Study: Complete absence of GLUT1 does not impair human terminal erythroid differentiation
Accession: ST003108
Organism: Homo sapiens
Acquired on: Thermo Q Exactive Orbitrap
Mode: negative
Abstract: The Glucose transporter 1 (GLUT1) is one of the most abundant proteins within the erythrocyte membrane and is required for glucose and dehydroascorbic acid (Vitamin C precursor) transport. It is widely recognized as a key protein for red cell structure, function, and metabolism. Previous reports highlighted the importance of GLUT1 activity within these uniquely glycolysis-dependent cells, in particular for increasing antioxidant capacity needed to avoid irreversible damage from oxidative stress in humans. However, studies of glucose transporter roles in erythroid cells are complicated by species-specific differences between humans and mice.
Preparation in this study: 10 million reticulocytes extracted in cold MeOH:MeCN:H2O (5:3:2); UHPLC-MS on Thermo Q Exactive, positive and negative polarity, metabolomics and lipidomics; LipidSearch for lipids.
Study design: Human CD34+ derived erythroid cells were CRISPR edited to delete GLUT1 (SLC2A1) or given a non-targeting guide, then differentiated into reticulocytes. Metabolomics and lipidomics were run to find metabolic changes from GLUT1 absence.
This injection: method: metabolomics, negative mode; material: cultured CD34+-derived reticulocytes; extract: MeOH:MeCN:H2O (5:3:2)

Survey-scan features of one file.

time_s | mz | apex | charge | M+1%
96 | 656.1602 | 1.6e3 | - | -
97 | 102.9552 | 1.4e4 | - | -
97 | 167.0366 | 5.3e3 | - | -
97 | 117.0542 | 4.8e3 | - | -
97 | 253.2171 | 4.0e3 | - | -
97 | 118.9313 | 2.5e3 | - | -
97 | 803.1059 | 2.3e3 | - | -
97 | 150.0079 | 1.7e3 | - | -
97 | 304.9643 | 1.4e3 | - | -
97 | 202.9866 | 2.8e4 | 1 | 6
97 | 160.9755 | 2.5e4 | - | -
97 | 217.0023 | 9.9e3 | - | -
97 | 234.9754 | 9.2e3 | - | -
97 | 159.0138 | 6.5e3 | - | -
97 | 220.9596 | 6.5e3 | - | -
97 | 117.0029 | 5.6e3 | - | -
97 | 195.9049 | 3.7e3 | - | -
97 | 178.8578 | 2.2e3 | - | -
97 | 158.9578 | 2.1e3 | - | -
97 | 224.9380 | 1.8e3 | - | -
97 | 171.0264 | 1.7e3 | - | -
97 | 148.9378 | 1.7e3 | - | -
97 | 154.9950 | 1.5e3 | - | -
97 | 166.9232 | 1.5e3 | - | -
98 | 188.9708 | 6.8e4 | - | -
98 | 236.9709 | 4.4e3 | - | -
98 | 176.9694 | 4.3e3 | - | -
98 | 196.9048 | 3.2e3 | - | -
98 | 211.0394 | 2.4e3 | - | -
98 | 241.0626 | 2.3e3 | - | -
98 | 300.9529 | 2.3e3 | - | -
98 | 184.9491 | 2.2e3 | - | -
98 | 198.9702 | 2.2e3 | - | -
98 | 228.0297 | 2.0e3 | - | -
99 | 89.9241 | 4.6e3 | - | -
99 | 143.9902 | 4.0e3 | - | -
99 | 134.9718 | 3.8e3 | - | -
99 | 175.9584 | 3.7e3 | - | -
99 | 254.9971 | 2.2e3 | - | -
99 | 125.0342 | 2.2e3 | - | -
99 | 145.0314 | 2.0e3 | - | -
99 | 108.9224 | 2.0e3 | - | -
99 | 172.0223 | 1.9e3 | - | -
99 | 144.9980 | 1.6e4 | 1 | 15
99 | 68.0126 | 5.8e3 | - | -
99 | 102.9872 | 5.7e3 | - | -
99 | 72.0074 | 5.5e3 | - | -
99 | 176.9489 | 5.2e3 | - | -
99 | 596.1012 | 2.8e3 | - | -
99 | 124.0390 | 2.7e3 | - | -
99 | 180.9651 | 2.4e3 | - | -
99 | 154.8833 | 2.3e3 | - | -
99 | 88.0025 | 2.2e3 | - | -
99 | 115.0498 | 1.8e3 | - | -
99 | 177.9670 | 1.7e3 | - | -
99 | 141.0697 | 1.5e3 | - | -
100 | 113.9248 | 4.4e3 | - | -
100 | 72.9915 | 2.2e3 | - | -
100 | 641.1269 | 2.1e3 | - | -
100 | 683.1723 | 2.0e3 | - | -
100 | 187.0089 | 3.6e4 | - | -
100 | 146.9600 | 3.3e4 | - | -
100 | 201.0247 | 1.3e4 | - | -
100 | 261.0878 | 1.0e4 | - | -
100 | 68.9941 | 3.9e3 | - | -
100 | 158.9379 | 3.8e3 | - | -
100 | 168.9983 | 3.6e3 | - | -
100 | 161.9125 | 3.6e3 | - | -
100 | 130.0859 | 3.2e3 | - | -
100 | 213.0550 | 2.3e3 | - | -
100 | 190.8875 | 2.2e3 | - | -
100 | 248.9602 | 2.1e3 | - | -
100 | 82.0282 | 2.0e3 | - | -
100 | 191.9455 | 1.7e3 | - | -
101 | 151.0753 | 4.7e3 | - | -
101 | 303.0516 | 6.4e4 | - | -
101 | 246.0903 | 6.3e4 | - | -
101 | 330.0707 | 5.3e4 | - | -
101 | 283.0489 | 4.4e4 | - | -
101 | 327.0961 | 3.7e4 | - | -
101 | 155.0702 | 2.9e4 | - | -
101 | 116.0490 | 2.5e4 | - | -
101 | 335.0626 | 2.1e4 | - | -
101 | 305.0486 | 2.0e4 | - | -
101 | 385.0109 | 1.9e4 | - | -
101 | 145.0858 | 1.8e4 | - | -
101 | 319.0256 | 1.7e4 | - | -
101 | 381.0678 | 1.6e4 | - | -
101 | 351.0350 | 1.5e4 | - | -
101 | 375.0507 | 1.4e4 | - | -
101 | 217.1075 | 1.4e4 | - | -
101 | 116.0338 | 1.2e4 | - | -
101 | 165.0182 | 9.8e3 | - | -
101 | 215.0918 | 9.7e3 | - | -
101 | 271.0701 | 8.7e3 | - | -
101 | 154.0623 | 8.3e3 | - | -
101 | 167.0703 | 6.9e3 | - | -
101 | 259.1184 | 5.0e3 | - | -
101 | 86.0232 | 4.1e3 | - | -
101 | 97.0643 | 3.9e3 | - | -
102 | 157.0858 | 6.5e4 | 1 | 10
102 | 135.0438 | 6.4e4 | - | -
102 | 238.0717 | 6.4e4 | - | -
102 | 200.1285 | 1.5e4 | - | -
102 | 106.0395 | 8.1e3 | - | -
102 | 273.1341 | 6.9e3 | - | -
102 | 197.0812 | 6.2e3 | - | -
102 | 257.1028 | 2.9e3 | - | -
102 | 178.9481 | 2.6e3 | - | -
102 | 231.1233 | 4.8e4 | - | -
102 | 306.0765 | 4.5e4 | 1 | 10
102 | 215.1283 | 4.4e4 | - | -
102 | 305.1395 | 3.3e4 | - | -
102 | 183.1017 | 3.1e4 | - | -
102 | 434.1965 | 2.7e4 | - | -
102 | 360.2392 | 2.5e4 | - | -
102 | 160.9379 | 2.0e4 | - | -
102 | 144.9222 | 1.7e4 | - | -
102 | 146.9221 | 1.7e4 | - | -
102 | 225.1128 | 1.3e4 | - | -
102 | 90.9320 | 1.3e4 | - | -
102 | 189.1124 | 1.2e4 | - | -
102 | 243.1236 | 1.2e4 | - | -
102 | 162.9332 | 1.1e4 | - | -
102 | 287.1499 | 9.9e3 | - | -
102 | 241.1076 | 8.3e3 | - | -
102 | 106.9269 | 5.7e3 | - | -
102 | 92.9275 | 5.7e3 | - | -
102 | 181.0860 | 5.2e3 | - | -
102 | 208.9392 | 4.9e3 | - | -
102 | 357.1554 | 4.2e3 | - | -
102 | 273.1708 | 4.2e3 | - | -
102 | 275.1503 | 2.8e3 | - | -
102 | 102.9320 | 2.7e3 | - | -
103 | 212.9786 | 6.6e4 | - | -
103 | 182.0085 | 6.4e4 | - | -
103 | 208.0609 | 5.5e4 | - | -
103 | 164.0706 | 4.7e4 | - | -
103 | 391.0049 | 4.7e4 | - | -
103 | 167.0190 | 4.4e4 | - | -
103 | 183.0038 | 4.3e4 | - | -
103 | 297.1706 | 2.8e4 | - | -
103 | 159.1015 | 2.8e4 | - | -
103 | 421.0364 | 2.4e4 | - | -
103 | 237.1127 | 2.0e4 | - | -
103 | 411.0072 | 1.9e4 | - | -
103 | 443.0181 | 1.8e4 | - | -
103 | 229.1343 | 1.7e4 | - | -
103 | 213.1127 | 1.5e4 | - | -
103 | 199.0968 | 1.4e4 | - | -
103 | 329.1606 | 1.3e4 | - | -
103 | 192.9281 | 1.3e4 | - | -
103 | 540.2011 | 1.2e4 | - | -
103 | 255.1137 | 1.1e4 | - | -
103 | 166.0498 | 9.2e3 | - | -
103 | 165.0910 | 8.0e3 | - | -
103 | 148.9176 | 7.9e3 | - | -
103 | 296.0445 | 7.7e3 | - | -
103 | 255.1231 | 7.2e3 | - | -
103 | 229.1076 | 6.6e3 | - | -
103 | 329.1145 | 5.6e3 | - | -
103 | 341.1605 | 5.5e3 | - | -
103 | 203.1281 | 4.1e3 | - | -
103 | 328.0586 | 4.0e3 | - | -
103 | 229.1440 | 4.5e4 | - | -
103 | 191.1069 | 3.2e4 | - | -
103 | 325.1656 | 2.8e4 | - | -
103 | 193.0990 | 2.4e4 | - | -
103 | 289.0693 | 2.1e4 | - | -
103 | 177.0911 | 1.8e4 | - | -
103 | 301.1656 | 1.6e4 | - | -
103 | 168.1019 | 1.4e4 | - | -
103 | 127.1114 | 1.2e4 | - | -
103 | 269.1394 | 1.1e4 | - | -
103 | 179.0704 | 1.1e4 | - | -
103 | 257.1393 | 1.0e4 | - | -
103 | 208.9603 | 9.2e3 | - | -
103 | 118.9249 | 8.7e3 | - | -
103 | 165.0546 | 6.5e3 | - | -
103 | 237.0764 | 6.3e3 | - | -
103 | 223.0965 | 6.2e3 | - | -
103 | 226.9655 | 5.5e3 | - | -
103 | 194.9235 | 4.8e3 | - | -
103 | 242.9432 | 4.3e3 | - | -
103 | 188.0095 | 4.2e3 | - | -
103 | 285.1341 | 4.2e3 | - | -
103 | 150.9877 | 4.1e3 | - | -
103 | 205.0861 | 3.8e3 | - | -
103 | 138.0547 | 3.6e3 | - | -
104 | 197.0196 | 5.1e4 | - | -
104 | 227.1284 | 3.3e4 | - | -
104 | 130.9823 | 3.1e4 | 1 | 14
104 | 195.0655 | 3.1e4 | - | -
104 | 149.0596 | 2.2e4 | - | -
104 | 206.9438 | 1.3e4 | - | -
104 | 76.9682 | 7.7e3 | - | -
104 | 183.1381 | 6.2e3 | - | -
104 | 271.1551 | 5.2e3 | - | -
104 | 281.1391 | 5.2e3 | - | -
104 | 195.1021 | 4.9e3 | - | -
104 | 297.1340 | 3.9e3 | - | -
104 | 162.9641 | 3.8e3 | - | -
104 | 87.0436 | 3.4e3 | - | -
104 | 156.9982 | 3.3e3 | - | -
104 | 173.1173 | 6.2e4 | 1 | 11
104 | 315.1814 | 4.1e4 | - | -
104 | 225.0071 | 3.4e4 | - | -
104 | 239.1286 | 1.8e4 | - | -
104 | 345.1555 | 1.3e4 | - | -
104 | 247.1368 | 1.2e4 | - | -
104 | 222.9762 | 6.4e3 | - | -
104 | 141.1272 | 6.4e3 | - | -
104 | 299.1499 | 5.0e3 | - | -
104 | 250.1440 | 3.3e3 | - | -
105 | 187.1330 | 4.5e4 | 1 | 11
105 | 253.1442 | 2.7e4 | - | -
105 | 226.9940 | 2.1e4 | - | -
105 | 224.0923 | 1.8e4 | - | -
105 | 309.1708 | 1.5e4 | - | -
105 | 174.9908 | 1.3e4 | - | -
105 | 323.1496 | 7.9e3 | - | -
105 | 253.1057 | 7.2e3 | - | -
105 | 307.1550 | 6.9e3 | - | -
105 | 209.1179 | 6.6e3 | - | -
105 | 148.9485 | 6.6e3 | - | -
105 | 161.0628 | 6.1e3 | - | -
105 | 257.1754 | 6.0e3 | - | -
105 | 164.9262 | 6.0e3 | - | -
105 | 299.1862 | 4.7e3 | - | -
105 | 243.1599 | 6.3e4 | 1 | 13
105 | 248.0797 | 4.5e4 | - | -
105 | 241.1442 | 4.0e4 | 1 | 14
105 | 227.9894 | 3.6e4 | - | -
105 | 197.1176 | 1.7e4 | - | -
105 | 209.0810 | 8.9e3 | - | -
105 | 265.1424 | 8.6e3 | - | -
105 | 259.1547 | 8.0e3 | - | -
105 | 251.1649 | 7.2e3 | - | -
105 | 223.1337 | 6.6e3 | - | -
105 | 197.1538 | 6.4e3 | - | -
105 | 155.1429 | 5.5e3 | - | -
105 | 129.0030 | 4.8e3 | - | -
105 | 256.9591 | 4.6e3 | - | -
106 | 295.1548 | 4.1e4 | - | -
106 | 99.9242 | 3.8e4 | - | -
106 | 146.9373 | 2.8e4 | - | -
106 | 497.1673 | 2.3e4 | - | -
106 | 92.9997 | 1.5e4 | - | -
106 | 157.0678 | 1.2e4 | - | -
106 | 240.9813 | 6.4e3 | - | -
106 | 156.9199 | 6.4e3 | - | -
106 | 171.9458 | 5.4e3 | - | -
106 | 190.9540 | 5.3e3 | - | -
106 | 285.1705 | 5.2e3 | - | -
106 | 408.9899 | 4.8e3 | - | -
106 | 208.9205 | 4.1e3 | - | -
106 | 100.9244 | 3.9e3 | - | -
106 | 175.9677 | 3.0e3 | - | -
106 | 339.0026 | 5.8e4 | - | -
106 | 201.1125 | 3.8e4 | - | -
106 | 267.1229 | 1.5e4 | - | -
106 | 163.0753 | 1.3e4 | - | -
106 | 341.0018 | 1.1e4 | - | -
106 | 185.0810 | 9.0e3 | - | -
106 | 193.0861 | 8.5e3 | - | -
106 | 206.8971 | 6.9e3 | - | -
106 | 342.9983 | 6.4e3 | - | -
106 | 108.0440 | 5.5e3 | - | -
106 | 177.0943 | 4.8e3 | - | -
106 | 237.1492 | 3.5e3 | - | -
106 | 323.0298 | 3.3e3 | - | -
107 | 201.1488 | 3.4e4 | - | -
107 | 180.9720 | 2.6e4 | - | -
107 | 301.1208 | 2.4e4 | - | -
107 | 175.0785 | 1.7e4 | - | -
107 | 209.1540 | 1.5e4 | - | -
107 | 162.9670 | 1.5e4 | - | -
107 | 321.1707 | 1.1e4 | - | -
107 | 255.1601 | 7.9e3 | - | -
107 | 138.9091 | 5.0e3 | - | -
107 | 129.0155 | 4.9e3 | - | -
107 | 300.0434 | 4.7e4 | 1 | 13
107 | 367.0315 | 4.3e4 | 1 | 19
107 | 157.0106 | 3.6e4 | - | -
107 | 353.0316 | 3.3e4 | - | -
107 | 301.0408 | 3.0e4 | - | -
107 | 249.1528 | 3.0e4 | - | -
107 | 307.0525 | 2.0e4 | 1 | 21
107 | 381.0471 | 1.4e4 | - | -
107 | 355.0285 | 1.2e4 | - | -
107 | 375.0524 | 1.1e4 | - | -
107 | 163.0785 | 1.1e4 | - | -
107 | 275.1686 | 9.5e3 | - | -
107 | 171.0263 | 9.4e3 | - | -
107 | 363.0606 | 8.7e3 | - | -
107 | 311.1864 | 8.3e3 | - | -
107 | 357.0031 | 8.0e3 | - | -
107 | 380.0505 | 7.8e3 | - | -
107 | 262.9758 | 7.6e3 | - | -
107 | 251.1283 | 6.6e3 | - | -
107 | 220.9651 | 5.9e3 | - | -
107 | 435.0193 | 5.5e3 | - | -
107 | 389.0140 | 5.2e3 | - | -
107 | 326.1690 | 5.2e3 | - | -
107 | 450.9933 | 5.1e3 | - | -
107 | 171.0652 | 4.9e3 | - | -
107 | 343.0625 | 3.8e3 | - | -
108 | 583.3599 | 5.3e4 | - | -
108 | 297.0362 | 2.0e4 | - | -
108 | 377.0215 | 1.9e4 | 1 | 23
108 | 195.0442 | 1.1e4 | - | -
108 | 323.0388 | 9.7e3 | - | -
108 | 196.9461 | 8.2e3 | - | -
108 | 375.0403 | 8.0e3 | - | -
108 | 389.0675 | 7.7e3 | - | -
108 | 329.0468 | 7.7e3 | - | -
108 | 321.0261 | 6.7e3 | - | -
108 | 210.9620 | 5.5e3 | - | -
108 | 176.9827 | 5.3e3 | - | -
108 | 321.0683 | 5.1e3 | - | -
108 | 148.9789 | 5.0e3 | - | -
108 | 463.1136 | 4.8e3 | - | -
108 | 96.9747 | 4.1e3 | - | -
108 | 128.9581 | 6.2e4 | - | -
108 | 94.9790 | 5.9e4 | - | -
108 | 283.1103 | 5.3e4 | - | -
108 | 141.0156 | 4.1e4 | - | -
108 | 447.1339 | 4.0e4 | 1 | 23
108 | 92.9264 | 3.6e4 | - | -
108 | 143.0700 | 3.4e4 | - | -
108 | 115.0386 | 3.0e4 | - | -
108 | 76.9686 | 3.0e4 | - | -
108 | 84.9891 | 3.0e4 | - | -
108 | 104.9523 | 2.6e4 | - | -
108 | 101.0229 | 2.6e4 | - | -
108 | 94.9235 | 2.2e4 | - | -
108 | 261.0594 | 2.0e4 | - | -
108 | 177.0909 | 1.4e4 | - | -
108 | 222.0656 | 1.2e4 | - | -
108 | 103.0385 | 1.1e4 | - | -
108 | 122.0233 | 1.1e4 | - | -
108 | 195.9049 | 1.1e4 | - | -
108 | 117.0542 | 1.0e4 | - | -
108 | 96.9585 | 9.9e3 | - | -
108 | 215.1644 | 9.5e3 | - | -
108 | 152.9769 | 9.3e3 | - | -
108 | 111.0185 | 9.1e3 | - | -
108 | 118.0284 | 8.9e3 | - | -
108 | 143.9901 | 8.6e3 | - | -
108 | 152.9667 | 8.2e3 | - | -
108 | 164.0341 | 7.9e3 | - | -
108 | 134.9565 | 7.8e3 | - | -
108 | 163.0389 | 6.0e3 | - | -
108 | 130.9562 | 5.9e3 | - | -
108 | 289.1840 | 5.7e3 | - | -
108 | 145.0313 | 5.0e3 | - | -
108 | 82.0394 | 4.5e3 | - | -
108 | 96.9205 | 4.4e3 | - | -
108 | 111.0073 | 4.1e3 | - | -
108 | 112.0389 | 3.9e3 | - | -
109 | 161.0991 | 4.7e4 | - | -
109 | 87.0072 | 4.0e4 | - | -
109 | 475.2002 | 3.9e4 | - | -
109 | 146.0234 | 3.5e4 | - | -
109 | 135.0437 | 3.4e4 | - | -
109 | 129.9744 | 3.3e4 | - | -
109 | 321.0805 | 3.3e4 | - | -
109 | 75.0071 | 2.5e4 | - | -
109 | 116.9710 | 2.3e4 | - | -
109 | 162.0185 | 2.2e4 | - | -
109 | 194.9878 | 1.8e4 | - | -
109 | 137.0230 | 1.5e4 | - | -
109 | 141.0908 | 1.4e4 | - | -
109 | 121.9426 | 1.2e4 | - | -
109 | 359.0108 | 1.1e4 | - | -
109 | 118.9292 | 1.1e4 | - | -
109 | 109.0392 | 8.9e3 | - | -
109 | 248.9599 | 8.4e3 | - | -
109 | 88.0388 | 7.5e3 | - | -
109 | 241.1805 | 7.0e3 | - | -
109 | 99.0436 | 6.1e3 | - | -
109 | 425.1311 | 6.0e3 | - | -
109 | 135.9195 | 5.2e3 | - | -
109 | 101.9793 | 5.0e3 | - | -
109 | 132.9450 | 4.5e3 | - | -
109 | 194.9049 | 6.5e4 | - | -
109 | 247.1698 | 3.6e4 | - | -
109 | 172.9568 | 2.9e4 | - | -
109 | 267.0725 | 2.8e4 | - | -
109 | 279.1599 | 2.7e4 | - | -
109 | 227.2011 | 2.6e4 | 1 | 20
109 | 276.0537 | 2.5e4 | - | -
109 | 291.1599 | 2.3e4 | - | -
109 | 185.0598 | 2.1e4 | - | -
109 | 302.0730 | 1.7e4 | - | -
109 | 329.1089 | 1.5e4 | - | -
109 | 297.0649 | 1.4e4 | - | -
109 | 340.0025 | 1.3e4 | - | -
109 | 98.0232 | 1.1e4 | - | -
109 | 359.0655 | 1.0e4 | - | -
